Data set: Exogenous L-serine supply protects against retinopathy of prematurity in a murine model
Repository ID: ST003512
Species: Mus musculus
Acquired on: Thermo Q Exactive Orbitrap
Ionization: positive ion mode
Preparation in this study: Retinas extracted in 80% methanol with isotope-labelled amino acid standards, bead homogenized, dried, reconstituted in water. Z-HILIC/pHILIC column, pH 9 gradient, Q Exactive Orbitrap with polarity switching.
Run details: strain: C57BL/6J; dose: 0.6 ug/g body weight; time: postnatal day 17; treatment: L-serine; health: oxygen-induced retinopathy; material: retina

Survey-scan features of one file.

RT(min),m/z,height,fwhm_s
12.75,263.0865,4.9e4,10
12.75,91.0294,4.9e4,25
12.75,82.0530,4.8e4,10
12.75,83.3703,4.7e4,10
12.75,82.1295,4.5e4,9
12.75,112.0869,4.0e4,19
12.75,86.1584,3.8e4,17
12.75,136.0213,3.3e4,31
12.77,73.0636,1.5e5,10
12.77,86.0749,1.4e5,10
12.77,84.6871,1.1e5,10
12.77,361.1813,1.1e5,11
12.77,69.0340,8.2e4,13
12.77,353.8390,7.6e4,10
12.77,69.8937,7.3e4,11
12.77,69.8679,7.1e4,8
12.77,133.9975,7.0e4,11
12.77,462.1558,6.9e4,10
12.77,101.0945,6.8e4,10
12.77,100.6464,6.5e4,14
12.77,187.1548,6.1e4,14
12.77,78.3275,5.8e4,14
12.77,121.9508,5.6e4,15
12.77,100.6476,5.6e4,22
12.77,226.4572,5.3e4,13
12.77,67.1587,5.3e4,8
12.77,115.5380,5.3e4,14
12.77,81.1157,3.6e4,20
12.77,86.5992,3.6e4,15
12.77,90.9662,3.2e4,13
12.77,82.1291,3.0e4,17
12.77,115.4840,3.0e4,15
12.77,95.9293,2.9e4,15
12.77,89.0880,2.6e4,16
12.80,157.2615,7.3e4,13
12.80,574.8197,7.3e4,6
12.80,88.4602,6.8e4,17
12.80,905.8334,5.7e4,11
12.80,91.6856,5.5e4,12
12.80,69.8941,5.4e4,14
12.80,279.5763,5.1e4,15
12.80,827.7374,4.6e4,7
12.80,684.0857,4.5e4,7
12.80,69.8949,4.3e4,25
12.80,85.7205,4.1e4,11
12.80,119.0855,4.1e4,15
12.80,133.9964,4.0e4,10
12.80,115.5400,3.9e4,17
12.80,83.7904,3.7e4,23
12.80,117.0659,3.7e4,18
12.80,325.1182,3.6e4,14
12.80,88.3984,3.3e4,18
12.80,84.6397,3.3e4,18
12.80,78.3616,2.9e4,11
12.80,82.5399,2.8e4,13
12.82,73.0635,1.1e5,11
12.82,78.3590,7.2e4,10
12.82,145.6075,5.9e4,13
12.82,249.0707,5.0e4,10
12.82,128.0556,4.9e4,11
12.82,278.0996,4.2e4,10
12.82,88.1125,4.1e4,13
12.82,67.6146,3.9e4,15
12.82,77.8073,3.9e4,23
12.82,100.6489,3.7e4,19
12.82,84.5223,3.7e4,11
12.82,85.0761,3.1e4,18
12.82,80.5168,3.1e4,11
12.82,69.8683,3.0e4,22
12.82,115.5941,2.7e4,18
12.85,72.0561,1.3e5,10
12.85,146.5841,1.2e5,15
12.85,103.9554,1.2e5,22
12.85,444.0302,1.0e5,10
12.85,84.6880,6.0e4,25
12.85,127.0977,5.9e4,30
12.85,118.0372,5.5e4,18
12.87,112.0506,3.0e5,13
12.87,101.0348,3.0e5,10
12.87,119.0581,2.4e5,10
12.87,100.0508,1.2e5,10
12.87,260.0754,9.3e4,10
12.87,225.0148,6.9e4,8
12.87,217.1538,6.1e4,7
12.87,91.0587,4.8e4,10
12.87,329.0039,3.0e4,17
12.89,198.0518,2.1e5,11
12.89,98.9844,1.8e5,14
12.89,238.0441,1.3e5,7
12.89,127.0388,1.1e5,10
12.89,238.0370,9.0e4,11
12.89,73.0401,7.3e4,10
12.89,336.0861,7.1e4,12
12.89,154.0443,6.6e4,8
12.89,207.0045,5.0e4,10
12.89,319.1184,4.9e4,9
12.89,133.9985,3.8e4,5
12.92,243.0255,3.8e4,13
12.92,85.0288,3.6e4,17
12.94,176.9608,1.1e5,11
